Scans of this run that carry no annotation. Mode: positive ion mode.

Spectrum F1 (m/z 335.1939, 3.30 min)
109.0112 (9), 131.0603 (10), 132.0701 (15), 162.1107 (7), 215.1595 (27), 224.8470 (8), 225.1393 (7), 236.1088 (13), 243.1499 (100), 244.1518 (21), 244.1902 (7), 244.2139 (9), 250.0784 (7), 261.1610 (10), 284.1831 (7), 289.1565 (7), 333.2064 (7), 335.1979 (44)

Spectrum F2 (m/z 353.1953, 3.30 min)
125.0965 (22), 130.9010 (7), 143.0656 (7), 143.1065 (19), 186.0882 (7), 198.9970 (9), 202.1087 (8), 206.1572 (8), 211.0981 (100), 212.1002 (14), 236.1052 (9), 246.1225 (8), 248.1043 (7), 249.1014 (7), 251.0006 (7), 251.1290 (16), 300.0292 (9), 353.1980 (9)

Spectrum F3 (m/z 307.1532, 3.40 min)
133.0897 (23), 134.0816 (14), 145.0754 (24), 211.1010 (16), 212.1070 (28), 213.1410 (18), 221.0841 (20), 229.1794 (13), 235.0984 (70), 236.1043 (100), 237.1037 (17), 249.1088 (16), 255.1502 (31), 287.1797 (27), 288.1812 (16), 289.1490 (20), 292.1357 (18), 307.1557 (54)

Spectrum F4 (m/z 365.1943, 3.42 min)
131.0626 (28), 146.0759 (14), 164.0582 (12), 175.9573 (12), 181.0529 (16), 199.0578 (21), 211.1030 (16), 234.0832 (14), 235.0965 (13), 236.1055 (97), 237.1097 (13), 248.1201 (14), 325.0255 (12), 331.2643 (15), 350.1783 (50), 355.0232 (15), 363.1877 (12), 365.1983 (100)

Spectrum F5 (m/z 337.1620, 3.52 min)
97.9342 (5), 129.8882 (5), 216.0843 (5), 221.0832 (8), 235.0997 (12), 235.8774 (6), 236.1060 (100), 237.1102 (15), 238.1169 (6), 246.1881 (5), 247.1007 (8), 248.9383 (6), 276.1361 (9), 277.1434 (9), 289.1323 (6), 292.1222 (5), 322.1449 (18), 335.1446 (6)

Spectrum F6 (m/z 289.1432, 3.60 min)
119.0591 (11), 130.0694 (10), 131.0590 (14), 133.0765 (18), 143.0631 (14), 145.0764 (18), 157.0741 (18), 160.1045 (14), 171.0926 (38), 172.0964 (9), 242.0781 (14), 243.1827 (12), 245.0846 (10), 271.1836 (31), 272.0944 (57), 272.1917 (9), 273.0899 (13), 289.1463 (100)

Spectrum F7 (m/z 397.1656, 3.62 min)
108.0809 (62), 125.9344 (63), 145.0967 (67), 192.0789 (61), 211.0958 (60), 235.1040 (60), 279.9316 (63), 291.1636 (69), 306.1112 (60), 308.1463 (61), 322.1207 (62), 322.1535 (70), 356.0990 (100), 357.0996 (63), 366.1579 (61), 369.2197 (58), 378.1954 (58), 384.9892 (63)

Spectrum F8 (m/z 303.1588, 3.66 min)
132.0713 (41), 133.0738 (23), 145.0755 (31), 159.0857 (38), 163.1196 (13), 171.0913 (100), 172.0996 (30), 185.1137 (17), 186.0799 (13), 187.1181 (13), 197.1023 (12), 241.1377 (13), 255.1538 (26), 273.1496 (20), 287.1860 (14), 301.1426 (20), 301.1997 (19), 303.1624 (88)

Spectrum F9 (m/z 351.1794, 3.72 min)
141.0651 (6), 164.9380 (6), 196.0958 (8), 235.0982 (28), 236.1073 (100), 237.1097 (14), 238.1211 (7), 247.1018 (11), 290.1134 (6), 290.1512 (6), 290.1777 (7), 303.1648 (48), 308.2651 (6), 332.2419 (6), 336.1603 (28), 337.1608 (6), 349.1671 (17), 351.1821 (73)

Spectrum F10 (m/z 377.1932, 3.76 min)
114.1254 (8), 133.0757 (9), 136.1303 (8), 211.0970 (19), 234.0840 (12), 236.1057 (41), 237.1124 (15), 239.8487 (8), 248.1033 (10), 249.1155 (8), 250.1241 (8), 251.1248 (19), 263.1288 (11), 264.1351 (15), 275.1349 (13), 286.1507 (8), 362.1674 (8), 377.1970 (100)

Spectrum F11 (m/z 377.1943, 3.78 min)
102.0675 (11), 135.0098 (11), 175.0995 (11), 177.1133 (16), 196.0403 (11), 196.9546 (11), 211.0971 (19), 235.1042 (15), 236.1065 (100), 247.0889 (13), 250.1211 (12), 261.1189 (15), 263.1296 (41), 273.9951 (11), 359.1763 (18), 375.1789 (33), 375.2657 (15), 377.1982 (53)

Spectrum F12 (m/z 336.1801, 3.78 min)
142.9991 (13), 167.2163 (15), 172.8611 (12), 175.0327 (14), 199.1261 (14), 221.0888 (12), 248.1057 (14), 248.1187 (14), 260.1039 (16), 275.1326 (13), 277.1111 (12), 293.2108 (13), 302.1566 (17), 303.1621 (100), 304.1628 (32), 318.1741 (25), 320.1932 (12), 334.1369 (16)

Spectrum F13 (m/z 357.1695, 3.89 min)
133.0735 (6), 153.0942 (6), 154.1145 (8), 209.0960 (22), 221.0807 (8), 222.1624 (10), 235.0987 (21), 236.1069 (100), 237.1160 (30), 237.1567 (6), 240.1259 (7), 249.1231 (7), 257.9120 (6), 269.1320 (8), 295.2057 (6), 339.1276 (6), 342.1496 (10), 357.1714 (55)

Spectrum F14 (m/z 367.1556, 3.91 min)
161.0698 (16), 171.0721 (9), 229.1521 (11), 247.1095 (10), 250.1192 (15), 267.0652 (9), 272.9656 (9), 277.1176 (10), 279.0723 (23), 280.0789 (24), 289.1461 (18), 291.1949 (10), 293.0880 (20), 309.0932 (10), 321.1324 (10), 322.1249 (19), 323.1377 (19), 367.1574 (100)

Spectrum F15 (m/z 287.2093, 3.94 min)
100.9283 (15), 111.0806 (15), 116.9598 (14), 119.0571 (15), 145.0817 (29), 146.0810 (19), 159.0876 (19), 169.0728 (14), 171.1509 (14), 229.1713 (23), 235.1012 (27), 243.0623 (18), 247.1002 (28), 248.1070 (78), 269.1256 (17), 271.1817 (33), 272.1889 (17), 287.2122 (100)

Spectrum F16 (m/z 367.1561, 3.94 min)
145.1112 (6), 156.0735 (7), 195.0788 (7), 210.1104 (6), 235.0992 (31), 236.1081 (100), 237.1111 (21), 238.1080 (6), 264.1380 (5), 275.1335 (6), 276.1420 (10), 279.0682 (6), 347.1841 (11), 349.1539 (8), 350.1737 (9), 351.1771 (9), 360.2162 (6), 365.1971 (98)

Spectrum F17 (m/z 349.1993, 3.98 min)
119.0597 (16), 131.0592 (36), 132.0685 (16), 133.0736 (15), 171.0757 (13), 180.1122 (15), 210.1421 (14), 213.1403 (77), 231.1516 (100), 232.1519 (27), 235.0973 (25), 236.1002 (25), 278.1527 (58), 294.1096 (20), 295.1069 (19), 311.2176 (18), 347.1935 (38), 349.2027 (21)

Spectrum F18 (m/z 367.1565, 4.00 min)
107.9859 (12), 123.0789 (8), 140.8338 (9), 235.1013 (17), 236.1037 (24), 239.0304 (9), 251.1266 (8), 275.1153 (8), 278.1614 (8), 279.0693 (30), 279.1052 (16), 280.0872 (28), 320.1006 (8), 323.0984 (16), 324.1131 (16), 365.1992 (17), 365.4204 (9), 367.1611 (100)

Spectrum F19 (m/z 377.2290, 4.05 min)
132.0681 (23), 133.0762 (40), 145.0780 (21), 146.0771 (11), 161.0758 (20), 227.1570 (32), 231.1463 (15), 235.1028 (15), 236.1063 (27), 237.1137 (11), 245.1674 (100), 245.2592 (12), 246.1708 (25), 315.1039 (11), 318.9312 (11), 341.2294 (12), 359.1792 (11), 377.2316 (44)

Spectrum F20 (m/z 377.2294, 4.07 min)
131.0600 (15), 132.0664 (12), 133.0754 (26), 134.0789 (13), 145.0728 (13), 183.0948 (13), 203.1618 (14), 227.1561 (43), 233.2006 (9), 245.1654 (100), 245.2218 (9), 246.1701 (13), 247.1030 (13), 249.1202 (9), 250.1236 (33), 277.1409 (11), 350.1732 (16), 377.2339 (37)

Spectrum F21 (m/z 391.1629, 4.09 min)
145.0746 (5), 158.0855 (6), 159.1005 (7), 181.0805 (8), 210.0916 (6), 211.1021 (8), 212.1011 (9), 233.0830 (28), 234.0889 (34), 235.0982 (20), 236.1064 (18), 237.1124 (6), 241.1572 (6), 273.1575 (13), 274.1627 (6), 376.1507 (5), 376.1830 (6), 391.1676 (100)

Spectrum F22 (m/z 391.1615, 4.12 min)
106.9942 (14), 112.1205 (13), 149.0251 (13), 158.0797 (14), 221.8810 (13), 233.0832 (40), 234.0920 (72), 235.0935 (19), 236.1050 (29), 237.1107 (16), 243.1516 (16), 245.1733 (25), 275.1779 (13), 295.1888 (14), 357.2059 (13), 376.1860 (13), 389.2658 (16), 391.1669 (100)

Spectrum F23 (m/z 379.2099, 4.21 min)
221.0865 (15), 235.0968 (11), 236.1086 (100), 237.1159 (12), 258.1387 (10), 276.1255 (10), 278.1593 (15), 293.1869 (12), 305.1694 (11), 318.2923 (11), 322.1415 (14), 327.1944 (11), 343.2121 (10), 362.1897 (20), 364.1953 (31), 365.1967 (11), 377.1640 (18), 379.2150 (77)

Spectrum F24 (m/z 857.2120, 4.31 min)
203.1440 (3), 219.1756 (100), 220.1790 (15), 622.0258 (24), 623.0299 (3)

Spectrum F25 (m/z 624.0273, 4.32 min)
331.9543 (2), 393.9691 (3), 413.9780 (3), 455.9834 (2), 475.9926 (5), 477.9879 (4), 540.0073 (14), 541.0038 (3), 558.0151 (4), 622.0281 (100), 624.0332 (3)

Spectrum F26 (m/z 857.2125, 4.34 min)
172.9865 (3), 196.0735 (2), 197.1303 (2), 219.0671 (3), 219.1751 (100), 220.1789 (21), 241.1563 (3), 253.1203 (2), 266.9248 (2), 499.5163 (3), 583.4747 (2), 622.0323 (14), 622.5087 (2), 623.0305 (4), 633.7969 (2), 644.0273 (3), 683.8636 (3), 722.2977 (2)

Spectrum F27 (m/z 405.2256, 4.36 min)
109.0777 (14), 114.0915 (13), 146.0782 (11), 147.0001 (11), 155.1061 (11), 235.0959 (13), 236.1095 (34), 237.1434 (11), 252.1265 (13), 259.1527 (13), 269.9842 (11), 278.1569 (22), 352.2222 (11), 371.2018 (13), 390.2103 (21), 390.2982 (10), 403.2387 (14), 405.2308 (100)

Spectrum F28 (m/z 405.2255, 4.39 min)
119.0578 (10), 131.0645 (7), 132.0708 (11), 159.0572 (14), 183.0920 (8), 187.0849 (10), 227.1509 (19), 235.1044 (11), 236.1159 (11), 255.1494 (48), 255.1871 (7), 256.1510 (13), 265.0990 (8), 287.1763 (100), 288.1807 (21), 293.1902 (6), 369.2925 (6), 405.2313 (40)

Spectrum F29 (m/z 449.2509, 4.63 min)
119.0588 (25), 131.0614 (18), 132.0730 (8), 133.0732 (8), 145.0779 (8), 173.0715 (9), 236.1033 (10), 269.1614 (12), 271.1805 (15), 299.1766 (80), 300.1772 (13), 301.1938 (8), 313.1931 (54), 314.1983 (29), 331.2024 (100), 332.2065 (29), 432.2618 (7), 449.2559 (74)

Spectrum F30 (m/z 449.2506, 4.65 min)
119.0610 (24), 145.0737 (18), 173.0684 (10), 188.0927 (10), 203.1644 (10), 271.1768 (26), 271.2083 (11), 281.1693 (11), 299.1762 (100), 300.1807 (13), 313.1932 (77), 314.1992 (15), 315.1932 (15), 331.2006 (54), 332.2066 (30), 431.2332 (12), 431.2607 (18), 449.2525 (75)

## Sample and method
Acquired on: impact
Extract: carbon solid-phase filter
Material: sea surface water
Method: injection 20 uL
Dataset: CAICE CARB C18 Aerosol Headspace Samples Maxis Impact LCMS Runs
